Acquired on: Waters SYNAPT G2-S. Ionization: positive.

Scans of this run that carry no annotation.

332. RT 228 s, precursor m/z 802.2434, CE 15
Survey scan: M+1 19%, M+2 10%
376.350 <100>
651.095 <72>
634.582 <58>
268.973 <57>
385.459 <56>
401.902 <55>
553.904 <55>
585.789 <55>
479.973 <53>
789.864 <52>

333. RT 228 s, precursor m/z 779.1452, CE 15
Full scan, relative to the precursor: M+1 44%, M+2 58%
779.149 <100>
198.963 <13>
635.470 <11>
563.285 <9>
219.962 <8>
511.990 <8>
456.814 <7>
495.444 <7>
112.895 <6>
677.167 <6>

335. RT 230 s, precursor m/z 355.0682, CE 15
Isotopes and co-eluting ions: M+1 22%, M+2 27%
250.965 <100>
266.999 <69>
341.021 <69>
281.967 <64>
269.000 <52>
268.977 <50>
341.013 <45>
266.994 <45>
212.167 <41>
325.985 <35>

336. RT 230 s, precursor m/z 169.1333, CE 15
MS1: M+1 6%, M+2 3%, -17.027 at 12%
144.092 <100>
154.074 <77>
111.091 <59>
165.999 <30>
111.054 <25>

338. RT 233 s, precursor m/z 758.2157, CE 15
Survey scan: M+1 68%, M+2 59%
281.050 <100>
341.016 <47>
147.065 <24>
282.052 <24>
221.083 <24>
207.032 <19>
758.218 <18>
326.965 <15>
283.050 <15>
415.037 <13>

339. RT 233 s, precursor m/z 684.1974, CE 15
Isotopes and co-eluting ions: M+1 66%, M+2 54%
341.017 <100>
429.087 <49>
355.067 <37>
221.083 <33>
207.032 <25>
430.086 <23>
266.998 <22>
281.050 <21>
342.020 <19>
431.084 <18>

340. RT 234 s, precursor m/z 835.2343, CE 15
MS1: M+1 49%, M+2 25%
355.070 <100>
356.067 <55>
357.070 <48>
281.051 <44>
223.081 <38>
221.083 <36>
835.232 <29>
147.066 <28>
282.050 <28>
341.015 <27>

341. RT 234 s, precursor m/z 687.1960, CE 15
343.013 <100>
342.016 <84>
341.015 <71>
281.055 <62>
431.086 <43>
147.065 <42>
430.091 <39>
344.012 <39>
222.085 <37>
343.022 <29>

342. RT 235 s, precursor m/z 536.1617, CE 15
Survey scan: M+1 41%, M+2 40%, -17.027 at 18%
281.050 <100>
147.067 <31>
265.023 <30>
299.060 <23>
207.036 <19>
283.047 <17>
328.961 <16>
282.051 <15>
326.959 <13>
265.014 <13>

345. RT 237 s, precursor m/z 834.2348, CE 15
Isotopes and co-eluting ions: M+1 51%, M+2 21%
281.048 <100>
313.297 <85>
356.069 <85>
221.084 <81>
357.067 <80>
355.069 <76>
282.051 <41>
341.016 <40>
147.066 <33>
267.998 <32>

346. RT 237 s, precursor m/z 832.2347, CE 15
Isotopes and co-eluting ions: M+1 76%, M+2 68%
355.068 <100>
281.049 <75>
221.084 <55>
266.998 <42>
341.016 <31>
832.236 <28>
356.071 <26>
207.032 <24>
282.051 <24>
326.964 <19>

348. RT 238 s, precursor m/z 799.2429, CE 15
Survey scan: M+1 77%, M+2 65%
733.450 <100>
523.474 <87>
327.963 <70>
193.133 <57>
342.234 <51>
604.389 <46>
403.297 <44>
139.846 <38>
295.097 <37>
552.501 <36>

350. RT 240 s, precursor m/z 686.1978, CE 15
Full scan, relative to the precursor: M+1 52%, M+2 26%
341.017 <100>
343.014 <96>
342.017 <89>
221.083 <62>
431.082 <59>
356.065 <58>
207.033 <50>
430.088 <47>
432.082 <43>
429.089 <37>

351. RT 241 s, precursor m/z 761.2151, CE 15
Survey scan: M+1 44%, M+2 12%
281.051 <100>
282.051 <77>
283.056 <35>
283.047 <34>
341.018 <33>
761.215 <30>
343.009 <24>
505.105 <24>
328.963 <23>
221.085 <23>

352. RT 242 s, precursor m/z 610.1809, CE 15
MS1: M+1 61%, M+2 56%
355.068 <100>
266.998 <47>
281.050 <47>
221.084 <33>
356.070 <30>
357.068 <21>
282.053 <13>
610.180 <12>
265.021 <10>
400.979 <9>

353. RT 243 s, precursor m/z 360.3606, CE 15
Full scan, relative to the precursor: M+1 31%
360.360 <100>
268.299 <57>
269.304 <19>
248.138 <14>
119.085 <13>
194.166 <11>
128.062 <10>
191.145 <9>
240.261 <9>
204.079 <8>

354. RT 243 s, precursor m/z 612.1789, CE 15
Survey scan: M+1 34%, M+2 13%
357.066 <100>
355.069 <65>
356.068 <61>
281.048 <56>
401.980 <32>
268.997 <29>
267.999 <28>
358.063 <27>
267.000 <27>
222.085 <24>

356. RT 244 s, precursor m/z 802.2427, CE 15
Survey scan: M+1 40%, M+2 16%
790.864 <100>
514.988 <86>
684.559 <80>
359.385 <77>
344.331 <76>
236.777 <70>
324.673 <70>
611.605 <68>
610.346 <66>
623.156 <65>

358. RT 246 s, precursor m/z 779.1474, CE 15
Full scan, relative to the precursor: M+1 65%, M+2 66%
779.151 <100>
779.138 <68>
483.369 <27>
749.739 <26>
357.071 <22>
651.029 <21>
744.462 <19>
281.057 <15>
539.005 <14>
112.895 <13>

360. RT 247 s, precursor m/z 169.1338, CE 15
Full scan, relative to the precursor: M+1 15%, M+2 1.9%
152.062 <100>
111.093 <69>
157.089 <59>
135.945 <38>

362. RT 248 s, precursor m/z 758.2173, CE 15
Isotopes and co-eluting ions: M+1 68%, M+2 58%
281.050 <100>
341.017 <44>
282.052 <26>
221.085 <22>
207.032 <21>
147.066 <19>
283.048 <16>
355.068 <16>
415.034 <15>
266.999 <14>

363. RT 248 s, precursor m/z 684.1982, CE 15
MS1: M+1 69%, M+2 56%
341.017 <100>
429.088 <56>
207.032 <36>
267.000 <33>
221.085 <33>
355.068 <33>
342.019 <31>
281.051 <25>
431.085 <22>
430.091 <19>

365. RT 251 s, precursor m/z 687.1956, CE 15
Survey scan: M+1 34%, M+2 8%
341.016 <100>
431.085 <85>
221.085 <79>
430.086 <72>
342.017 <62>
343.010 <61>
268.996 <60>
207.034 <53>
147.066 <49>
343.019 <45>

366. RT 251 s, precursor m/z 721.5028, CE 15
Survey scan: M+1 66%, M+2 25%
160.900 <100>
276.825 <98>
298.953 <94>
112.895 <82>
581.352 <77>
551.542 <73>
538.921 <71>
508.184 <67>
338.785 <65>
633.400 <65>

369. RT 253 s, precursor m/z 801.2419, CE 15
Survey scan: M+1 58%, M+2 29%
361.258 <100>
584.029 <77>
585.197 <53>
580.066 <49>
228.924 <48>
523.993 <47>
661.714 <47>
535.072 <47>
587.970 <45>
662.786 <44>

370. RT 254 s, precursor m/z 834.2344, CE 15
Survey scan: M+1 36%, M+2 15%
281.051 <100>
355.069 <84>
221.083 <66>
357.067 <56>
356.069 <54>
222.083 <30>
282.048 <26>
834.222 <21>
283.046 <21>
282.055 <21>

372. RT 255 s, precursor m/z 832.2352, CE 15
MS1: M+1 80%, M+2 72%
355.068 <100>
281.050 <74>
221.084 <43>
356.070 <30>
266.999 <30>
147.066 <18>
341.016 <17>
207.032 <17>
357.063 <15>
282.048 <12>

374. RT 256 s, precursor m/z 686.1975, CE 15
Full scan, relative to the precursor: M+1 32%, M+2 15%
341.017 <100>
342.017 <88>
343.014 <88>
147.066 <53>
221.083 <44>
431.083 <43>
430.092 <40>
266.996 <36>
355.069 <35>
222.087 <33>

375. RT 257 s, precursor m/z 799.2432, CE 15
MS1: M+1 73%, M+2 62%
419.258 <100>
195.225 <84>
402.746 <84>
224.829 <80>
670.538 <80>
184.077 <73>
253.217 <72>
427.302 <72>
725.621 <72>
176.874 <67>

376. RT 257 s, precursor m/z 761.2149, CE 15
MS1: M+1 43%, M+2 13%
283.049 <100>
313.832 <81>
147.065 <76>
343.014 <75>
281.048 <72>
282.047 <64>
221.083 <47>
341.017 <45>
281.054 <40>
326.966 <38>

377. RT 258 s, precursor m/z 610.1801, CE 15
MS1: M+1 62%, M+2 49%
266.998 <100>
355.069 <97>
221.084 <69>
281.052 <57>
355.062 <37>
356.065 <32>
149.045 <30>
400.983 <25>
222.082 <22>
282.050 <22>

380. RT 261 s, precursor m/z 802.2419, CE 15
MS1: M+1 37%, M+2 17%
504.198 <100>
537.370 <97>
749.045 <86>
631.691 <85>
321.396 <83>
632.800 <80>
660.399 <78>
327.199 <76>
473.878 <74>
543.422 <74>

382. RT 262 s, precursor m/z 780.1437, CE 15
780.144 <100>
328.831 <58>
341.012 <32>
509.457 <29>
446.774 <26>
622.074 <26>
135.116 <22>
528.239 <22>
312.257 <21>
657.514 <21>

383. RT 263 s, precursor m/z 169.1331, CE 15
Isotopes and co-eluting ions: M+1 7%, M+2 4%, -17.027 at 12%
141.068 <100>
169.136 <67>
115.051 <63>

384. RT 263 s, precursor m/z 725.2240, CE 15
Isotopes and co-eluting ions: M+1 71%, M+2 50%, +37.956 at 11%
131.133 <100>
341.238 <81>
642.530 <66>
405.669 <60>
648.784 <59>
215.127 <51>
356.074 <51>
161.084 <49>
481.444 <49>
439.363 <48>

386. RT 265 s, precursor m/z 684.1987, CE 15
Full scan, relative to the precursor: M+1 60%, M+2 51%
341.016 <100>
429.086 <61>
355.068 <49>
342.017 <40>
221.083 <39>
207.032 <33>
266.998 <26>
684.201 <24>
343.014 <22>
430.087 <20>

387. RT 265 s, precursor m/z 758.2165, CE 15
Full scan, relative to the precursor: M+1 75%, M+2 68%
281.051 <100>
341.017 <41>
221.084 <29>
415.035 <21>
147.066 <20>
207.032 <19>
758.214 <15>
355.068 <15>
342.017 <14>
282.049 <14>

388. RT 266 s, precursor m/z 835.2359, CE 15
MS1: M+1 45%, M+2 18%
355.069 <100>
357.066 <66>
221.082 <60>
356.072 <50>
281.048 <47>
281.053 <36>
283.047 <36>
282.047 <32>
147.065 <32>
417.031 <30>

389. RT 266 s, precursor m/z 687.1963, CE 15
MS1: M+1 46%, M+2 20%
343.017 <100>
341.014 <67>
431.087 <64>
207.033 <64>
268.995 <50>
342.019 <49>
432.087 <42>
357.069 <38>
342.011 <34>
344.016 <31>

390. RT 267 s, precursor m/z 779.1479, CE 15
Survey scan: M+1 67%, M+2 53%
421.497 <100>
779.146 <81>
589.349 <16>
356.914 <12>
604.375 <10>
479.935 <10>
719.778 <10>
765.555 <10>
537.849 <9>
123.047 <8>

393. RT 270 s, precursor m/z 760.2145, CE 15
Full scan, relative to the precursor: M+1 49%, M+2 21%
281.050 <100>
341.017 <47>
282.051 <44>
147.065 <25>
343.015 <17>
503.106 <16>
221.085 <15>
429.086 <14>
342.015 <13>
355.071 <13>

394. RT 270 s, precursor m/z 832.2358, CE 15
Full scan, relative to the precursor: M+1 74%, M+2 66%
355.068 <100>
281.049 <57>
221.084 <44>
341.019 <28>
356.068 <26>
266.998 <23>
147.066 <20>
207.032 <14>
357.067 <13>
282.051 <13>

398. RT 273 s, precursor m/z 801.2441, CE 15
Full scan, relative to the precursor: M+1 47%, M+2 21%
599.850 <100>
726.394 <99>
574.146 <87>
291.838 <83>
379.124 <72>
509.762 <69>
672.550 <69>
387.401 <68>
568.426 <67>
185.080 <64>

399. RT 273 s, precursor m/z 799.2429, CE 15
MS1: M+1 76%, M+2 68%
786.290 <100>
498.429 <98>
523.477 <80>
503.558 <67>
583.663 <62>
717.138 <58>
496.181 <55>
629.378 <55>
239.097 <54>
484.725 <53>

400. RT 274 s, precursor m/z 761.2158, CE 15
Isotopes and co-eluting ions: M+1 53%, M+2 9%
281.050 <100>
283.046 <64>
341.016 <58>
282.051 <54>
147.064 <40>
343.016 <37>
221.086 <31>
417.033 <25>
284.046 <24>
222.083 <24>

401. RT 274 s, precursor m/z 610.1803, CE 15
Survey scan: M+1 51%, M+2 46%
355.068 <100>
266.999 <73>
221.086 <58>
281.051 <42>
356.071 <29>
267.998 <26>
400.983 <20>
357.063 <17>
356.064 <14>
268.997 <14>

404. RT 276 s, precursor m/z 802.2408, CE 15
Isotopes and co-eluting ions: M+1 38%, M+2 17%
328.125 <100>
799.313 <46>
581.186 <42>
586.099 <42>
584.522 <41>
513.678 <36>
397.678 <34>
571.734 <34>
325.013 <33>
432.743 <33>

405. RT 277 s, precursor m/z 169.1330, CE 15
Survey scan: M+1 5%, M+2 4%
169.134 <100>
105.039 <82>
153.096 <59>
139.054 <52>
167.078 <43>
108.066 <42>
153.071 <32>
139.032 <28>
128.061 <27>

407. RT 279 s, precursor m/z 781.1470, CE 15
781.145 <100>
184.079 <15>
429.688 <15>
162.054 <13>
357.071 <12>
523.467 <11>
661.618 <11>
589.362 <10>
623.303 <9>
735.228 <9>

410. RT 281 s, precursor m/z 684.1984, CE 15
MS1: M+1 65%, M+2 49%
341.016 <100>
429.085 <56>
355.070 <53>
342.018 <46>
207.031 <44>
221.084 <43>
343.016 <35>
266.999 <34>
281.050 <28>
356.071 <23>

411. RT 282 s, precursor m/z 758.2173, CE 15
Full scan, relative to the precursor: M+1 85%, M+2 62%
281.050 <100>
341.016 <52>
221.084 <38>
282.051 <35>
429.085 <21>
758.215 <21>
207.033 <20>
355.066 <16>
147.065 <16>
503.106 <15>

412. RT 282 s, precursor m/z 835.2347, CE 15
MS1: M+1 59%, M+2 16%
355.071 <100>
357.064 <72>
356.069 <69>
281.047 <64>
283.046 <39>
341.018 <35>
147.065 <33>
221.085 <32>
223.078 <32>
357.075 <31>

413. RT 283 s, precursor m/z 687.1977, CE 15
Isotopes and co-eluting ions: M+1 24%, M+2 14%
343.015 <100>
355.068 <50>
281.050 <48>
357.071 <47>
221.085 <47>
687.195 <41>
207.032 <38>
147.065 <31>
358.072 <30>
283.045 <30>

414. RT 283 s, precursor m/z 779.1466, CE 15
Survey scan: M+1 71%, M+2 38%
779.145 <100>
779.157 <37>
617.109 <21>
509.461 <14>
523.469 <13>
535.466 <12>
719.443 <9>
509.447 <9>
298.941 <9>
601.157 <8>

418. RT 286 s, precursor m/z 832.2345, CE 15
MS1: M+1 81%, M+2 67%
355.068 <100>
281.050 <63>
221.084 <37>
266.997 <26>
341.016 <25>
147.066 <21>
282.051 <18>
356.072 <17>
357.063 <15>
356.065 <12>

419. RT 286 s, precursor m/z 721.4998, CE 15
152.838 <100>
635.593 <20>
316.142 <18>
629.293 <18>
665.230 <18>
572.003 <17>
112.894 <16>
416.671 <16>
497.839 <15>
466.957 <15>

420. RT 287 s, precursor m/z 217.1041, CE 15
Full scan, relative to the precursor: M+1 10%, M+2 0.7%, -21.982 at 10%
146.099 <100>
174.128 <46>
133.100 <44>
131.063 <40>
159.089 <37>
163.129 <34>
159.083 <27>
160.116 <25>
179.106 <24>
189.094 <22>

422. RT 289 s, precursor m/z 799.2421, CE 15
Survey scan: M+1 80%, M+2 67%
660.134 <100>
394.119 <96>
667.220 <94>
341.301 <92>
719.300 <86>
257.971 <81>
395.458 <79>
385.928 <77>
623.341 <73>
650.645 <70>

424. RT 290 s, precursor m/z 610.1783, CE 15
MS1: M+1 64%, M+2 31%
355.069 <100>
266.997 <58>
281.049 <55>
221.084 <49>
356.068 <40>
400.985 <26>
357.071 <25>
282.051 <19>
268.996 <17>
610.180 <12>

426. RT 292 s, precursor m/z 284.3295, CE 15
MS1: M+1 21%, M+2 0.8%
115.946 <100>
284.327 <53>
250.966 <28>
194.139 <21>
173.164 <17>
184.111 <17>
254.926 <13>
202.096 <12>
255.083 <11>
177.088 <11>

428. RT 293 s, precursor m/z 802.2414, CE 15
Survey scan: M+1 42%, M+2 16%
535.319 <100>
706.816 <95>
756.660 <91>
767.345 <90>
777.489 <90>
793.404 <81>
668.891 <80>
570.284 <77>
765.435 <77>
718.445 <73>

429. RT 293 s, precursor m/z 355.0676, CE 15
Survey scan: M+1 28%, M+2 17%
268.993 <100>
266.999 <94>
250.965 <90>
265.770 <68>
103.075 <54>
252.965 <51>
296.916 <43>
324.988 <39>
200.092 <36>
350.288 <35>

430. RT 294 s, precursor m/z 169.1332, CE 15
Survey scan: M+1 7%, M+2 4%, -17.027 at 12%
153.139 <100>
166.064 <98>
111.091 <78>
139.049 <58>
108.078 <52>
141.109 <50>
150.132 <50>
128.164 <38>
124.945 <34>
113.891 <30>

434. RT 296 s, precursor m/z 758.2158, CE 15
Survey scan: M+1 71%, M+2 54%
281.050 <100>
341.015 <37>
221.083 <29>
147.066 <25>
282.052 <24>
207.031 <22>
429.087 <20>
355.069 <19>
503.101 <18>
326.965 <17>

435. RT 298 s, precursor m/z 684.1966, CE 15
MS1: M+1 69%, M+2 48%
341.016 <100>
429.087 <62>
207.031 <45>
221.084 <42>
355.068 <41>
342.016 <37>
266.997 <30>
281.052 <29>
430.085 <21>
343.014 <19>

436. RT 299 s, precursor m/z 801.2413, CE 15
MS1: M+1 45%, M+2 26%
395.764 <100>
184.067 <72>
646.499 <71>
249.089 <66>
463.245 <64>
650.579 <60>
264.233 <59>
451.344 <59>
355.061 <57>
227.199 <53>

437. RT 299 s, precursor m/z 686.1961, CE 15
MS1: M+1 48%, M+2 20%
341.016 <100>
343.014 <73>
342.016 <66>
221.084 <48>
147.065 <38>
431.082 <32>
207.031 <29>
266.995 <29>
281.051 <26>
430.083 <25>

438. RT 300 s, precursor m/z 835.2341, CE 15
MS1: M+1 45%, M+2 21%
281.049 <100>
355.067 <69>
357.065 <68>
356.066 <67>
283.046 <47>
221.084 <47>
267.000 <40>
282.054 <31>
835.236 <30>
207.034 <29>

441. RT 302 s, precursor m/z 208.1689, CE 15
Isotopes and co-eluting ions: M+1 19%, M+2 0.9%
208.170 <100>
192.138 <79>
193.145 <48>
178.121 <24>
162.092 <17>
176.107 <16>
177.118 <11>
193.151 <11>
177.113 <10>
136.076 <10>

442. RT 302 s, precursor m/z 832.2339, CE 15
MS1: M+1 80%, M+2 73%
355.068 <100>
281.050 <60>
221.084 <39>
266.996 <38>
341.015 <31>
356.068 <31>
415.033 <20>
147.065 <19>
207.032 <17>
400.979 <16>

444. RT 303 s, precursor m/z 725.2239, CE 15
410.437 <100>
116.892 <95>
240.231 <77>
666.302 <74>
628.257 <68>
570.600 <65>
260.761 <55>
541.439 <55>
509.806 <54>
711.545 <54>

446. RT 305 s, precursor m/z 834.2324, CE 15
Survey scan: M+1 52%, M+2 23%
281.051 <100>
355.069 <93>
356.068 <67>
221.083 <59>
357.066 <55>
282.049 <45>
266.997 <37>
147.067 <29>
834.239 <25>
267.999 <25>

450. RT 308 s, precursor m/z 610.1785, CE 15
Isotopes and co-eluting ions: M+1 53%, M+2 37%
355.068 <100>
266.999 <75>
357.067 <34>
221.085 <31>
147.066 <27>
356.065 <21>
223.082 <20>
326.965 <20>
299.058 <19>
356.075 <17>

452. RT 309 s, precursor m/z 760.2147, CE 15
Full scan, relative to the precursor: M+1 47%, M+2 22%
281.050 <100>
286.089 <34>
282.053 <33>
147.065 <32>
283.050 <27>
341.017 <26>
343.015 <25>
207.033 <24>
760.210 <22>
282.044 <19>

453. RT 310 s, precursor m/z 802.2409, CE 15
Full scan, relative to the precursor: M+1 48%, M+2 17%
665.417 <100>
598.333 <59>
330.175 <38>
718.440 <35>
781.736 <35>
606.728 <30>
579.447 <28>
525.118 <28>
467.098 <26>
486.323 <26>

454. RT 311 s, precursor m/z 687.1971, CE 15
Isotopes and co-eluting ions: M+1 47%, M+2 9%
343.013 <100>
431.086 <67>
432.085 <50>
344.010 <45>
341.021 <44>
355.071 <43>
342.011 <41>
358.066 <40>
207.033 <33>
357.064 <32>

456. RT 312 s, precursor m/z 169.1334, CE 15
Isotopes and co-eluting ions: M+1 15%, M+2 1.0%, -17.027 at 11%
127.513 <100>
126.129 <70>
111.187 <31>
118.772 <22>

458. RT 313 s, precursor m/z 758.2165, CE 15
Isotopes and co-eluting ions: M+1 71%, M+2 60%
281.050 <100>
341.016 <55>
282.051 <31>
221.084 <24>
207.032 <19>
429.083 <18>
147.066 <18>
326.964 <17>
283.046 <17>
415.037 <14>

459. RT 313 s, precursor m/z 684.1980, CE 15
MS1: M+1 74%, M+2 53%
341.016 <100>
355.067 <48>
429.085 <41>
221.083 <40>
342.018 <29>
147.066 <26>
343.016 <25>
266.999 <25>
207.031 <24>
430.087 <23>

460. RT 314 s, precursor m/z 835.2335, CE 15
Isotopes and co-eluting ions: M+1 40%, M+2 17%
355.068 <100>
357.070 <76>
281.049 <59>
356.067 <57>
221.084 <57>
266.997 <41>
282.052 <39>
283.042 <29>
268.995 <25>
207.035 <25>

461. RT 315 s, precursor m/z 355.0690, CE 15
326.962 <100>
266.999 <87>
252.946 <40>
295.221 <40>
341.020 <38>
324.978 <37>
250.967 <34>
341.014 <32>
268.298 <30>
281.054 <30>

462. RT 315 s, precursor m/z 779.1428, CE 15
779.143 <100>
630.224 <38>
107.050 <14>
527.330 <12>
590.628 <11>
174.086 <11>
763.391 <11>
430.790 <10>
512.742 <10>
135.117 <10>

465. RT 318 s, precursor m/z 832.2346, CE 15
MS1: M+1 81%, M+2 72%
355.069 <100>
281.050 <78>
221.083 <52>
356.068 <37>
341.017 <28>
266.998 <19>
832.239 <18>
147.066 <15>
326.963 <13>
282.051 <12>

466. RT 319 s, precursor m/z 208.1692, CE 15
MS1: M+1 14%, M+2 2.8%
208.170 <100>
192.138 <72>
193.143 <43>
178.121 <38>
162.090 <12>
194.150 <10>
179.129 <7>
177.115 <7>
149.081 <4>
148.079 <4>

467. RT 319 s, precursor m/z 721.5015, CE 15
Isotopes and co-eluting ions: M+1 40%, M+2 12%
304.918 <100>
521.583 <74>
435.111 <72>
335.233 <71>
488.658 <71>
491.691 <67>
671.128 <64>
311.292 <59>
331.919 <57>
531.473 <57>

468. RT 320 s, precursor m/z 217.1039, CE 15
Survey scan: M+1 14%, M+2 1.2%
135.090 <100>
204.140 <76>
108.081 <63>
200.106 <56>
203.102 <56>
119.060 <47>
201.041 <41>
105.072 <39>
204.113 <39>
117.069 <36>

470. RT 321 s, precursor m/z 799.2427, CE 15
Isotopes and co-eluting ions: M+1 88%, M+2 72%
757.152 <100>
326.852 <94>
411.059 <94>
755.219 <92>
381.195 <77>
702.560 <75>
528.403 <71>
629.884 <70>
687.241 <69>
282.297 <69>

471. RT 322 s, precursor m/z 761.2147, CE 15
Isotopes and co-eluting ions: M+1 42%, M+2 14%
281.050 <100>
282.049 <75>
283.044 <52>
283.050 <49>
343.015 <47>
147.065 <34>
328.965 <32>
761.210 <31>
326.963 <31>
341.016 <30>

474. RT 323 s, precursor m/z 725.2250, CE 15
162.835 <100>
331.663 <52>
404.778 <42>
686.440 <37>
187.125 <37>
134.088 <33>
176.876 <33>
433.165 <29>
678.862 <27>
230.162 <26>

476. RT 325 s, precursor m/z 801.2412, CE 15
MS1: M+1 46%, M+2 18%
411.698 <100>
567.695 <99>
716.107 <89>
708.309 <88>
369.988 <85>
285.723 <83>
454.684 <82>
484.766 <80>
412.128 <79>
736.484 <75>

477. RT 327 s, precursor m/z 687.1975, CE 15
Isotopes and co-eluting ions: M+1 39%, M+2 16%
341.017 <100>
343.015 <76>
342.017 <41>
358.070 <40>
431.086 <40>
432.085 <29>
357.068 <25>
281.051 <22>
283.045 <21>
687.206 <21>

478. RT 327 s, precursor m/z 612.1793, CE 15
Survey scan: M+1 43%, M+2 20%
356.071 <100>
357.064 <89>
266.999 <80>
355.069 <72>
268.002 <43>
221.084 <34>
281.052 <30>
222.084 <29>
147.067 <25>
268.996 <25>

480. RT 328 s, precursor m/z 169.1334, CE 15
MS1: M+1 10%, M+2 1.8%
119.061 <100>
146.093 <100>

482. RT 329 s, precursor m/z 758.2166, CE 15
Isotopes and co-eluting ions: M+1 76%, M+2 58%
281.050 <100>
341.016 <41>
282.051 <34>
221.084 <27>
147.066 <23>
429.089 <21>
355.068 <17>
283.047 <16>
207.031 <14>
415.034 <14>

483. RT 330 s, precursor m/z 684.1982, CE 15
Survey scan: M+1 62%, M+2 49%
341.017 <100>
429.086 <51>
221.084 <45>
355.071 <38>
207.032 <34>
342.016 <30>
281.051 <27>
684.203 <20>
430.087 <20>
147.066 <19>

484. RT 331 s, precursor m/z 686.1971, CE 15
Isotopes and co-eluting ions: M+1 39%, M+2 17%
341.015 <100>
343.013 <98>
207.033 <72>
431.086 <71>
430.090 <71>
342.013 <68>
357.067 <50>
209.030 <48>
221.084 <45>
355.071 <45>

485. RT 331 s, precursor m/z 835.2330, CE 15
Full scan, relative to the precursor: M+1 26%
281.052 <100>
357.065 <94>
355.068 <86>
221.086 <53>
283.049 <47>
267.999 <45>
341.013 <36>
147.066 <34>
356.070 <29>
223.081 <25>

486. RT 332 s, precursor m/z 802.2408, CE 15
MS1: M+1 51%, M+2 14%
649.925 <100>
795.337 <66>
176.874 <48>
474.382 <48>
755.850 <48>
695.749 <46>
599.119 <45>
701.171 <45>
378.669 <44>
179.114 <40>

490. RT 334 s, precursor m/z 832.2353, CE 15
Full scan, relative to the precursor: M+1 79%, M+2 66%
355.069 <100>
281.050 <64>
221.085 <40>
266.999 <34>
356.069 <28>
341.018 <22>
147.065 <19>
281.044 <17>
357.068 <16>
832.240 <16>

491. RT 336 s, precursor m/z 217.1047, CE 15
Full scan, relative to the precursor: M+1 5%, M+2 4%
164.115 <100>
186.124 <88>
172.115 <80>
158.059 <78>
163.125 <63>
107.088 <61>
217.107 <55>
201.063 <51>
176.116 <45>
202.080 <45>
